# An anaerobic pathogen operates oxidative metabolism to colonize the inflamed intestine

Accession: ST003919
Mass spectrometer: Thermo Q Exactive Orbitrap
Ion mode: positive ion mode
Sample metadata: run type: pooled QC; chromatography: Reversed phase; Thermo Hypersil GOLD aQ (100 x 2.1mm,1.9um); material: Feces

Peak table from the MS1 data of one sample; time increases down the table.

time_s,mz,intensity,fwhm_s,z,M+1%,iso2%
84,302.135,3.0e6,2,-,-,-
84,331.161,2.9e6,2,-,-,-
84,388.255,2.8e6,2,1,17,-
84,359.192,2.6e6,2,-,-,-
84,345.177,2.6e6,2,-,-,-
84,216.626,2.2e6,2,-,-,-
84,86.097,2.2e6,2,-,-,-
84,286.140,2.1e6,2,-,-,-
84,296.099,1.9e6,2,-,-,-
84,201.627,1.7e6,2,1,25,-
84,147.113,1.7e6,2,-,-,-
84,146.093,1.5e6,2,-,-,-
84,180.124,1.5e6,2,-,-,-
84,414.714,1.4e6,2,2,31,-
84,404.214,1.4e6,2,-,-,-
84,242.114,1.2e6,2,-,-,-
84,364.198,1.2e6,2,-,-,-
84,138.043,1.1e6,2,-,-,-
84,168.066,1.1e6,2,-,-,-
84,391.146,1.0e6,2,-,-,-
84,287.177,9.9e5,2,2,55,-
84,188.121,9.4e5,2,-,-,-
84,326.182,9.1e5,2,-,-,-
84,273.084,8.5e5,1,-,-,-
84,385.124,8.4e5,2,-,-,-
84,212.092,8.2e5,2,-,-,-
84,218.150,8.1e5,2,-,-,-
84,224.139,8.1e5,2,-,-,-
84,178.600,8.0e5,2,-,-,-
84,576.310,8.0e5,1,-,-,-
84,316.684,7.9e5,2,-,-,-
84,208.611,7.8e5,1,-,-,-
84,189.123,7.7e6,2,1,8,-
84,247.129,7.4e6,2,1,15,-
84,153.041,6.8e6,2,-,-,-
84,146.118,6.4e6,2,1,8,-
84,187.108,5.8e6,2,1,9,-
84,174.118,5.5e6,2,2,19,-
84,231.098,5.5e6,2,1,9,-
84,259.129,5.3e6,2,1,11,-
84,204.134,5.2e6,3,1,8,-
84,104.053,5.2e6,2,-,-,-
84,160.061,5.0e6,2,-,-,-
84,159.113,4.8e6,2,2,18,-
84,188.092,4.0e6,2,1,9,-
84,190.107,3.7e6,2,-,-,-
84,173.140,3.6e6,2,-,-,-
84,347.229,3.5e6,2,1,18,-
84,175.108,3.5e6,2,-,-,-
84,187.624,3.2e6,2,2,22,-
84,288.659,2.9e6,2,2,24,-
84,143.118,2.9e6,2,-,-,-
84,244.129,2.5e6,2,-,-,-
84,274.092,2.5e6,2,-,-,-
84,254.088,2.5e6,2,-,-,-
84,286.097,2.4e6,2,-,-,-
84,359.156,2.1e6,3,-,-,-
84,256.093,2.0e6,2,-,-,-
84,231.134,2.0e6,2,-,-,-
84,285.156,2.0e6,2,-,-,-
84,273.119,1.9e6,2,-,-,-
84,375.151,1.7e6,2,-,-,-
84,343.161,1.6e6,2,-,-,-
84,126.055,1.5e6,2,-,-,-
84,154.098,1.5e6,2,-,-,-
84,97.076,1.5e6,2,-,-,-
84,186.118,1.4e6,2,-,-,-
84,322.080,1.4e6,2,-,-,-
84,203.139,1.4e6,2,-,-,-
84,187.132,1.4e6,2,-,-,-
84,126.091,1.3e6,2,-,-,-
84,157.134,1.3e6,2,-,-,-
84,244.093,1.3e6,2,-,-,-
84,254.077,1.3e6,2,-,-,-
84,227.103,1.2e6,2,-,-,-
84,198.087,1.2e6,2,-,-,-
84,274.140,1.2e6,2,-,-,-
84,309.075,1.2e6,2,-,-,-
84,347.156,1.1e6,2,-,-,-
84,202.597,1.1e6,2,-,-,-
84,240.098,1.1e6,3,-,-,-
84,320.145,1.1e6,2,-,-,-
84,171.113,1.1e6,2,-,-,-
84,297.145,1.1e6,2,-,-,-
84,260.124,1.0e6,2,-,-,-
84,262.140,1.0e6,2,-,-,-
84,174.113,1.0e6,2,-,-,-
84,461.272,1.0e6,2,-,-,-
84,384.188,9.7e5,2,-,-,-
84,254.114,9.6e5,2,-,-,-
84,222.645,9.5e5,2,-,-,-
84,231.140,9.5e5,2,-,-,-
84,260.160,9.3e5,2,-,-,-
84,276.155,9.2e5,2,-,-,-
84,251.653,9.2e5,1,-,-,-
84,310.176,9.1e5,2,-,-,-
84,287.135,8.9e5,2,-,-,-
84,215.093,8.6e5,2,-,-,-
84,206.613,8.6e5,2,-,-,-
84,245.629,8.2e5,2,-,-,-
